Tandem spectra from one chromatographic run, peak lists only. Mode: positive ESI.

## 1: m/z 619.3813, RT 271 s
87.0464[9%]
89.0618[57%]
101.0611[7%]
102.0691[6%]
124.0822[6%]
131.0720[4%]
133.0881[79%]
134.0909[6%]
145.0883[10%]
155.1014[5%]
177.1148[24%]
221.1429[5%]
289.9471[5%]
291.9424[4%]
331.9583[10%]
351.9665[8%]
353.9609[4%]
393.9763[19%]
413.9829[14%]
415.9783[14%]
455.9943[16%]
457.9944[4%]
476.0000[22%]
477.9970[39%]
540.0143[100%]
541.0159[9%]
558.0258[35%]
559.0287[4%]

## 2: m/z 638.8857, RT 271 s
87.0457[6%]
89.0615[47%]
101.0616[7%]
124.0824[4%]
131.0715[6%]
133.0879[100%]
134.0909[6%]
144.0793[7%]
145.0885[9%]
155.1016[4%]
166.0922[5%]
175.0976[6%]
177.1151[40%]
221.1425[8%]
283.1802[4%]
305.1602[4%]
349.1882[6%]
393.2150[8%]
437.2420[11%]
481.2701[12%]
493.2692[4%]
525.2964[15%]
526.2996[4%]
537.2955[8%]
569.3252[15%]
581.3217[8%]
613.3484[8%]
625.3505[6%]

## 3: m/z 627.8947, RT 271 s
87.0466[7%]
89.0614[54%]
101.0613[7%]
131.0732[6%]
133.0880[100%]
134.0892[6%]
144.0795[6%]
145.0874[13%]
155.1014[4%]
175.0990[6%]
177.1149[36%]
221.1412[7%]
283.1790[4%]
349.1872[7%]
393.2172[7%]
437.2420[10%]
449.2422[4%]
481.2688[10%]
493.2711[5%]
525.2979[13%]
526.2972[4%]
537.2969[6%]
569.3232[10%]
581.3195[6%]
613.3495[9%]
624.0421[5%]
625.0447[9%]
625.3473[6%]

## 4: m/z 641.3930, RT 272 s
73.0302[2%]
80.0568[2%]
87.0458[10%]
89.0616[67%]
90.0650[4%]
99.0466[2%]
101.0611[9%]
102.0697[6%]
107.0705[2%]
113.0619[2%]
117.0924[2%]
124.0818[8%]
127.0771[2%]
131.0714[6%]
133.0878[100%]
134.0912[6%]
145.0874[13%]
146.0939[3%]
155.1014[4%]
175.1002[7%]
177.1143[36%]
178.1180[3%]
189.1142[2%]
221.1409[5%]
239.1511[3%]
283.1789[2%]
327.2034[2%]
638.3574[3%]

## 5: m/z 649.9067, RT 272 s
87.0455[8%]
89.0615[53%]
101.0616[7%]
131.0716[6%]
133.0881[100%]
134.0900[7%]
144.0797[5%]
145.0885[9%]
155.1021[3%]
166.0915[4%]
175.0997[4%]
177.1142[41%]
189.1155[4%]
221.1401[7%]
239.1513[3%]
305.1632[4%]
327.2061[4%]
349.1870[4%]
393.2133[6%]
437.2404[8%]
481.2670[11%]
493.2687[4%]
525.2951[12%]
537.2935[5%]
569.3218[11%]
581.3220[6%]
613.3464[11%]
625.3557[4%]

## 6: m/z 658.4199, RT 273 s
87.0455[6%]
89.0615[52%]
101.0621[6%]
131.0708[7%]
133.0880[100%]
134.0916[7%]
144.0776[9%]
145.0872[9%]
166.0930[7%]
175.1003[5%]
177.1146[38%]
178.1171[4%]
221.1411[9%]
305.1600[4%]
349.1897[9%]
393.2160[8%]
437.2410[11%]
449.2406[4%]
481.2686[15%]
493.2692[6%]
525.2960[17%]
526.3011[5%]
537.2930[8%]
569.3232[17%]
570.3282[5%]
581.3226[8%]
613.3476[13%]
625.3500[9%]

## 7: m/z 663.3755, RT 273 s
87.0461[7%]
89.0615[42%]
101.0618[6%]
102.0690[3%]
124.0827[5%]
131.0715[5%]
133.0878[89%]
134.0909[7%]
144.0798[4%]
145.0882[12%]
146.0949[3%]
155.1005[3%]
175.0996[5%]
177.1143[29%]
178.1171[4%]
221.1427[5%]
393.2153[5%]
437.2410[5%]
481.2686[5%]
525.2939[6%]
537.2933[3%]
569.3230[4%]
613.3470[4%]
625.3525[3%]
660.3674[14%]
660.8683[9%]
661.3713[5%]
663.3754[100%]

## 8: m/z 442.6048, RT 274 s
73.0297[9%]
80.0560[10%]
87.0462[13%]
89.0607[100%]
90.0654[6%]
99.0429[8%]
101.0619[9%]
102.0689[18%]
107.0697[5%]
111.0732[5%]
124.0825[13%]
131.0702[5%]
133.0867[74%]
145.0885[22%]
146.0910[7%]
155.1042[7%]
175.0981[4%]
177.1133[18%]
202.1033[5%]
221.1378[7%]

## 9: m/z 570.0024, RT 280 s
87.0433[10%]
89.0592[63%]
90.0618[2%]
99.0425[2%]
101.0584[13%]
102.0668[11%]
107.0690[3%]
124.0799[8%]
131.0687[4%]
133.0847[100%]
134.0866[9%]
145.0838[14%]
146.0926[5%]
151.0967[3%]
155.0966[6%]
177.1102[29%]
178.1139[3%]
195.1209[3%]
221.1357[4%]
239.1466[3%]
283.1718[4%]
305.1543[2%]
349.1808[2%]
393.2000[3%]
437.2327[4%]
481.2553[4%]
493.2557[4%]
525.2861[4%]

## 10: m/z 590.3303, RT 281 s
87.0431[10%]
89.0590[61%]
101.0580[9%]
133.0837[100%]
134.0870[7%]
144.0745[7%]
145.0844[12%]
166.0871[11%]
177.1095[35%]
221.1366[10%]
239.1461[7%]
261.1306[10%]
305.1546[12%]
349.1784[19%]
393.2048[12%]
437.2318[19%]
449.2318[8%]
481.2569[29%]
482.2609[10%]
493.2560[10%]
525.2825[35%]
537.2806[17%]
569.3049[26%]
570.3097[11%]
581.3059[14%]

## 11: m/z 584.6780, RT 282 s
80.0546[5%]
87.0434[11%]
89.0598[58%]
99.0427[5%]
101.0593[14%]
102.0680[8%]
113.0567[3%]
117.0884[4%]
124.0786[13%]
131.0695[6%]
133.0846[100%]
134.0866[5%]
145.0851[9%]
146.0926[3%]
155.1002[4%]
177.1110[35%]
195.1201[3%]
221.1369[4%]
239.1480[3%]
265.1655[3%]
283.1695[3%]
327.1982[2%]
393.2064[4%]
437.2263[4%]
481.2567[4%]
525.2778[6%]
558.0128[6%]
569.3037[4%]

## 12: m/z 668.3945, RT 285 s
89.0603[18%]
133.0854[21%]
145.0798[4%]
147.0471[5%]
177.1125[7%]
621.9035[4%]
622.0245[100%]
623.0283[11%]

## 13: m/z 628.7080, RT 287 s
73.0293[5%]
87.0460[7%]
89.0605[77%]
101.0599[12%]
102.0647[7%]
124.0795[8%]
133.0856[100%]
134.0908[10%]
145.0896[16%]
147.0481[7%]
155.1037[8%]
175.0967[7%]
177.1132[45%]
178.1171[6%]
221.1365[7%]
437.2396[5%]
481.2559[10%]
525.2924[10%]
537.2780[5%]
569.3181[7%]
626.0265[6%]

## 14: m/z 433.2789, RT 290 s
144.0753[5%]
177.1144[7%]
431.2980[11%]
433.2773[100%]

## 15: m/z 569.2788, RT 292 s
89.0602[5%]
133.0847[6%]
144.0780[8%]
177.1130[5%]
567.2973[5%]
569.2794[100%]

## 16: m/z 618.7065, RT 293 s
89.0592[2%]
125.9894[2%]
133.0848[4%]
269.9337[2%]
289.9451[5%]
291.9383[3%]
329.9571[3%]
331.9542[8%]
333.9493[3%]
351.9621[5%]
353.9572[4%]
373.9664[3%]
391.9716[3%]
393.9706[18%]
395.9667[4%]
411.9843[2%]
413.9783[13%]
415.9714[12%]
455.9877[16%]
457.9872[5%]
475.9956[22%]
477.9892[37%]
478.9832[3%]
496.0016[2%]
540.0063[100%]
541.0073[7%]
558.0159[34%]
602.0140[2%]

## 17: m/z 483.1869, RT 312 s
103.0769[1%]
189.0941[1%]
191.0986[1%]
227.0394[1%]
483.1880[100%]

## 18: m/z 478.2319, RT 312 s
77.0065[4%]
89.0586[7%]
95.0153[6%]
133.0132[4%]
133.0819[4%]
145.0682[23%]
146.0694[4%]
147.0463[28%]
151.0244[8%]
169.0342[15%]
175.0599[8%]
177.0399[8%]
189.0948[41%]
190.0938[4%]
191.0736[4%]
193.0704[34%]
194.0724[6%]
195.0495[19%]
196.0533[4%]
207.0335[5%]
219.0858[4%]
225.0434[100%]
226.0428[23%]
227.0383[9%]
251.0581[6%]
263.1141[4%]
277.1438[6%]
351.1717[4%]

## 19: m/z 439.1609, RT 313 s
140.0295[3%]
145.0677[5%]
147.0455[10%]
193.0704[3%]
195.0506[3%]
225.0370[3%]
227.0220[19%]
228.0195[3%]
229.0030[9%]
247.0075[4%]
253.0410[4%]
273.1139[7%]
439.1609[100%]

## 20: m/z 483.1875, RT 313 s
145.0687[4%]
147.0484[5%]
151.0246[5%]
225.0420[17%]
384.2127[4%]
483.1867[100%]

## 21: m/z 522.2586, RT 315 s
89.0600[5%]
95.0163[12%]
121.0320[6%]
133.0871[6%]
145.0682[61%]
147.0477[39%]
148.0526[4%]
151.0233[5%]
169.0363[14%]
175.0611[6%]
177.0400[10%]
189.0925[19%]
191.0723[9%]
193.0705[24%]
195.0504[29%]
196.0506[5%]
197.0538[5%]
207.0358[7%]
221.0664[5%]
225.0417[100%]
226.0431[28%]
227.0374[10%]
233.1184[8%]
249.0776[10%]
251.0599[14%]
252.0606[5%]
295.0860[5%]
321.1756[8%]

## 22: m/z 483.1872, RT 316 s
77.0057[1%]
89.0587[1%]
133.0849[1%]
140.0299[2%]
145.0692[2%]
147.0473[3%]
189.0938[1%]
190.0989[1%]
191.0767[1%]
191.0984[1%]
195.0456[1%]
209.0318[1%]
225.0424[1%]
226.0412[1%]
227.0231[4%]
228.0336[1%]
229.0030[1%]
247.0115[1%]
253.0438[1%]
317.1389[4%]
318.1397[1%]
465.1736[1%]
483.1870[100%]

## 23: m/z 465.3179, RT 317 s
89.0598[3%]
99.0795[4%]
133.0675[2%]
133.0864[3%]
140.0293[4%]
145.0694[7%]
147.0484[11%]
156.1378[100%]
157.1415[14%]
169.0365[2%]
170.0334[2%]
189.0960[4%]
195.0479[2%]
209.0301[2%]
225.0424[5%]
226.0440[9%]
227.0271[14%]
228.9991[5%]
247.0128[3%]
253.0366[3%]
297.0680[2%]
310.1861[8%]
311.1811[3%]
465.3192[6%]

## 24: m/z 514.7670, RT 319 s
77.0051[13%]
89.0595[25%]
95.0143[10%]
103.0210[9%]
121.0320[8%]
133.0869[17%]
140.0303[31%]
141.0284[9%]
145.0665[17%]
147.0464[55%]
169.0347[9%]
177.1119[10%]
189.0941[13%]
191.0735[13%]
195.0488[20%]
207.0353[9%]
209.0133[15%]
225.0458[38%]
226.0441[12%]
227.0225[100%]
228.0231[20%]
229.0018[40%]
235.0259[11%]
237.0098[12%]
247.0088[10%]
253.0369[22%]
255.0501[9%]
437.2306[8%]

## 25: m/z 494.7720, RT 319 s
89.0623[12%]
131.0029[10%]
133.0834[16%]
141.0317[13%]
145.0691[23%]
147.0470[39%]
195.0523[15%]
209.0130[13%]
210.0137[12%]
210.9929[13%]
227.0226[100%]
228.0219[16%]
229.0010[32%]
253.0404[36%]
255.0512[12%]
305.1611[11%]
349.1838[12%]
393.2157[12%]
453.1840[9%]
483.2164[11%]
492.7856[10%]

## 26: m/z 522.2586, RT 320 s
77.0048[2%]
89.0610[2%]
95.0152[3%]
103.0219[3%]
121.0324[3%]
133.0864[3%]
145.0674[30%]
146.0710[3%]
147.0477[17%]
189.0939[10%]
191.0727[3%]
195.0510[3%]
207.0320[9%]
208.0299[2%]
212.2007[2%]
225.0427[100%]
226.0430[21%]
227.0370[11%]
228.0402[2%]
233.1219[3%]
249.0782[11%]
250.0794[3%]
251.0585[14%]
252.0603[6%]
253.0516[2%]
295.0817[3%]
361.1653[2%]
519.3152[3%]

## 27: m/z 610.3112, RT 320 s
89.0606[5%]
95.0160[5%]
121.0315[7%]
133.0843[14%]
145.0685[32%]
146.0677[5%]
147.0467[84%]
148.0493[6%]
151.0233[4%]
165.0579[7%]
169.0333[7%]
177.0412[11%]
177.1134[4%]
189.0945[12%]
191.0734[18%]
193.0704[7%]
195.0508[54%]
196.0503[9%]
197.0491[5%]
207.0322[10%]
221.0663[13%]
225.0430[100%]
226.0440[20%]
227.0387[14%]
249.0781[17%]
251.0587[33%]
252.0584[8%]
295.0857[11%]

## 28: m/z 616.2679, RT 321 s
89.0586[8%]
133.0852[10%]
147.0461[7%]
149.0514[3%]
177.1098[9%]
178.1188[3%]
189.0919[5%]
207.0259[5%]
225.0421[64%]
226.0455[8%]
227.0270[3%]
228.0385[3%]
235.1526[4%]
249.0806[8%]
251.0579[16%]
295.0813[5%]
331.9545[3%]
393.9732[10%]
413.9760[5%]
415.9718[7%]
455.9869[12%]
457.9868[3%]
475.9917[12%]
477.9883[14%]
540.0065[32%]
558.0179[16%]
583.2745[3%]
616.2696[100%]

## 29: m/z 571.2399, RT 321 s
145.0689[1%]
147.0463[1%]
202.1085[1%]
225.0427[1%]
226.0454[2%]
227.0406[5%]
228.0409[1%]
251.0761[1%]
253.0570[2%]
297.0827[1%]
405.1934[1%]
571.2398[100%]

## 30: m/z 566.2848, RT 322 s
77.0061[2%]
89.0604[2%]
95.0166[3%]
103.0226[2%]
121.0319[2%]
133.0863[2%]
145.0678[17%]
146.0688[2%]
147.0471[21%]
148.0486[3%]
189.0943[9%]
191.0734[3%]
195.0505[2%]
207.0323[10%]
208.0344[2%]
225.0431[100%]
226.0433[21%]
227.0395[11%]
228.0356[2%]
233.1216[2%]
249.0786[15%]
250.0795[4%]
251.0582[30%]
252.0603[8%]
253.0566[4%]
295.0849[10%]
296.0843[2%]
365.1989[3%]

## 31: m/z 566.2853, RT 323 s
77.0053[3%]
89.0593[3%]
95.0177[4%]
121.0302[2%]
133.0854[4%]
140.0287[2%]
145.0687[15%]
146.0721[4%]
147.0479[21%]
148.0509[3%]
177.1156[3%]
189.0930[8%]
191.0712[3%]
195.0503[4%]
207.0336[10%]
208.0347[2%]
225.0426[100%]
226.0431[19%]
227.0333[12%]
233.1220[2%]
249.0781[13%]
250.0786[2%]
251.0598[27%]
252.0594[4%]
253.0560[3%]
295.0851[10%]
563.3406[9%]
564.3555[3%]

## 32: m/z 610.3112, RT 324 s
89.0588[2%]
95.0168[2%]
121.0320[2%]
133.0860[3%]
145.0677[12%]
146.0703[1%]
147.0469[38%]
148.0491[3%]
165.0583[2%]
189.0939[7%]
191.0735[7%]
195.0516[2%]
207.0323[9%]
208.0328[2%]
209.0137[2%]
225.0431[100%]
226.0434[20%]
227.0385[11%]
235.1006[1%]
249.0790[24%]
250.0806[6%]
251.0589[43%]
252.0594[10%]
253.0566[5%]
295.0850[13%]
296.0875[4%]
297.0848[2%]
409.2274[2%]

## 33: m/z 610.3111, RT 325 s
77.0065[2%]
89.0597[2%]
95.0166[2%]
121.0327[2%]
133.0860[3%]
145.0674[14%]
146.0687[1%]
147.0475[31%]
148.0482[4%]
165.0576[2%]
189.0942[4%]
191.0741[7%]
195.0497[1%]
207.0316[7%]
208.0312[1%]
225.0429[100%]
226.0433[19%]
227.0390[10%]
235.1015[2%]
249.0794[18%]
250.0812[5%]
251.0585[32%]
252.0578[8%]
253.0553[3%]
295.0851[10%]
296.0858[3%]
409.2227[1%]
607.3646[2%]

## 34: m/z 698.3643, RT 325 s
89.0604[18%]
133.0842[16%]
145.0677[18%]
147.0459[77%]
148.0517[8%]
177.0386[15%]
189.0935[12%]
191.0727[31%]
193.0706[7%]
195.0494[53%]
196.0505[16%]
207.0320[6%]
219.0896[4%]
221.0692[13%]
225.0425[100%]
226.0442[19%]
227.0345[12%]
228.0415[4%]
229.0117[5%]
235.1012[4%]
249.0791[20%]
251.0577[41%]
252.0607[9%]
253.0516[5%]
265.0899[9%]
295.0840[17%]
497.2704[9%]
698.3587[6%]

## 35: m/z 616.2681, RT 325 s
89.0596[5%]
133.0863[3%]
140.0315[6%]
145.0667[5%]
147.0469[8%]
189.0938[3%]
191.0739[3%]
195.0470[4%]
207.0344[11%]
209.0132[3%]
225.0424[78%]
226.0447[12%]
227.0215[11%]
228.0316[3%]
249.0808[13%]
251.0594[16%]
295.0861[3%]
331.9500[3%]
393.9725[4%]
415.9726[3%]
449.2175[3%]
455.9900[5%]
475.9968[5%]
477.9886[7%]
540.0029[19%]
558.0211[7%]
613.3394[3%]
616.2676[100%]

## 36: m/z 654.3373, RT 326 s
77.0057[2%]
89.0599[3%]
95.0160[3%]
103.0211[2%]
121.0316[2%]
133.0861[5%]
145.0682[11%]
147.0467[36%]
148.0497[4%]
165.0572[2%]
189.0943[5%]
191.0730[8%]
195.0510[3%]
207.0324[9%]
208.0310[2%]
225.0425[100%]
226.0434[22%]
227.0395[11%]
235.0993[2%]
249.0786[22%]
250.0799[5%]
251.0585[40%]
252.0594[8%]
253.0575[4%]
295.0856[14%]
296.0872[4%]
297.0817[2%]
453.2508[2%]

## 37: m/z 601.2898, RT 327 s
102.0721[4%]
133.0843[13%]
140.0335[10%]
147.0448[6%]
177.1098[5%]
207.0316[7%]
225.0417[100%]
226.0424[16%]
227.0378[15%]
228.0297[4%]
249.0755[7%]
251.0595[11%]
252.0625[5%]
295.0881[4%]

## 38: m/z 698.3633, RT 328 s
89.0592[5%]
95.0155[3%]
133.0866[9%]
145.0686[13%]
146.0704[2%]
147.0474[39%]
148.0499[5%]
177.1130[4%]
189.0938[8%]
191.0726[11%]
195.0501[2%]
207.0331[10%]
208.0347[2%]
225.0427[100%]
226.0436[22%]
227.0385[10%]
235.0975[3%]
249.0798[30%]
250.0809[8%]
251.0586[45%]
252.0601[12%]
253.0565[7%]
295.0854[17%]
296.0855[5%]
297.0822[3%]
339.1100[2%]
497.2722[3%]
698.3637[2%]

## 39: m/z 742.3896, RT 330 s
89.0601[5%]
95.0161[3%]
133.0860[11%]
145.0682[12%]
147.0476[39%]
148.0492[3%]
177.1124[5%]
189.0948[6%]
191.0741[13%]
195.0487[2%]
207.0334[10%]
208.0317[2%]
225.0430[100%]
226.0433[22%]
227.0403[11%]
235.1000[6%]
249.0795[33%]
250.0798[7%]
251.0592[54%]
252.0591[12%]
253.0596[7%]
295.0849[23%]
296.0856[6%]
297.0834[3%]
339.1088[3%]
541.3076[3%]
689.3394[3%]
742.3880[5%]

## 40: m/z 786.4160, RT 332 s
89.0609[4%]
133.0855[15%]
145.0680[10%]
147.0475[31%]
148.0490[4%]
177.1119[9%]
189.0947[5%]
191.0742[12%]
195.0534[2%]
207.0318[7%]
208.0343[2%]
225.0427[100%]
226.0433[19%]
227.0385[10%]
235.0977[6%]
249.0780[32%]
250.0787[8%]
251.0579[52%]
252.0595[12%]
253.0563[5%]
295.0841[27%]
296.0868[7%]
297.0822[3%]
339.1065[4%]
585.3239[3%]
733.3658[3%]
751.3785[3%]
786.4122[7%]

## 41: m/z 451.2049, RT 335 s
89.0578[6%]
133.0872[5%]
207.0316[8%]
225.0428[100%]
226.0449[22%]
227.0407[16%]
417.2509[4%]

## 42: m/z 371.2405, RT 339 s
329.1954[12%]
330.1974[2%]
371.2403[100%]

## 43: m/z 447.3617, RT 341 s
155.1427[7%]
184.1694[6%]
184.2101[1%]
185.1753[1%]
194.1258[1%]
209.1345[2%]
212.2011[100%]
213.2038[14%]
214.2084[1%]
236.1679[5%]
445.2783[42%]
447.3604[4%]

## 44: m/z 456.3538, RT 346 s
73.0662[100%]
89.0600[33%]
99.0823[38%]
131.1063[98%]
285.0117[41%]

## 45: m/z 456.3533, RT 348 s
73.0658[100%]
89.0608[12%]
102.0682[13%]
117.0923[20%]
124.0775[12%]
131.1062[75%]
133.0843[13%]
145.0675[12%]
156.1387[18%]
283.0263[29%]
285.0098[21%]

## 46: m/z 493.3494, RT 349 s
127.1115[6%]
167.0559[1%]
184.1697[100%]
185.1732[13%]
310.1865[10%]
311.1860[2%]
493.3487[8%]

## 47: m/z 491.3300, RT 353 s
89.0598[21%]
102.0685[21%]
117.0900[24%]
124.0802[16%]
127.1094[13%]
133.0838[21%]
144.0755[10%]
146.0986[10%]
147.0508[8%]
150.0926[8%]
175.1357[10%]
177.1114[9%]
184.1694[100%]
185.1716[8%]
226.0448[11%]
233.1786[8%]
285.0124[12%]
417.0894[8%]
488.2118[10%]
488.2903[25%]
488.7162[21%]
488.7942[25%]
489.2104[14%]
489.3000[43%]
489.3383[70%]

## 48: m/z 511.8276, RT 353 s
58.0447[17%]
73.0280[17%]
87.0622[28%]
89.0608[49%]
102.0673[91%]
117.0905[30%]
124.0798[54%]
131.0678[20%]
133.0870[65%]
146.0958[25%]
147.0455[19%]
157.1024[22%]
168.1069[20%]
172.1100[29%]
177.1114[48%]
194.1172[30%]
233.1734[30%]
490.1858[22%]
510.2297[100%]
510.2931[39%]

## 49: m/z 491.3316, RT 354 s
73.0294[33%]
80.0554[44%]
89.0620[29%]
102.0675[32%]
117.0912[23%]
124.0807[68%]
131.0939[14%]
133.0592[15%]
133.0855[25%]
146.0946[35%]
147.0495[19%]
175.1292[12%]
177.1123[20%]
184.1698[85%]
305.1570[12%]
488.2914[28%]
488.7971[14%]
489.3318[100%]

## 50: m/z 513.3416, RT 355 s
73.0293[48%]
80.0564[100%]
87.0457[27%]
87.0624[37%]
89.0604[81%]
102.0677[74%]
103.0760[31%]
115.0756[32%]
117.0942[46%]
124.0798[62%]
131.0884[27%]
133.0853[61%]
146.0929[50%]
175.1311[38%]
177.1133[38%]
425.1843[27%]
510.2997[56%]
510.8072[42%]

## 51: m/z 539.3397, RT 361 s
80.0547[2%]
89.0594[2%]
102.0691[8%]
117.0886[2%]
124.0814[12%]
133.0870[18%]
146.0914[9%]
156.1385[100%]
157.1417[13%]
168.1063[6%]
177.1109[6%]
190.1228[4%]
191.1244[2%]
225.0453[2%]
384.2072[9%]
385.2110[5%]
539.3375[10%]

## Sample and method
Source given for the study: food metagenome
Acquired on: maXis
Preparation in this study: Standard ethanol extraction of liquid foods; C18 reversed-phase UHPLC on a Bruker maXis Impact, positive polarity data-dependent MS/MS.
Sample: extract: ethanol; method: C18 RP-UHPLC, positive mode, maXis Impact
Title: GFOP - Food - Plate8 normalLQ
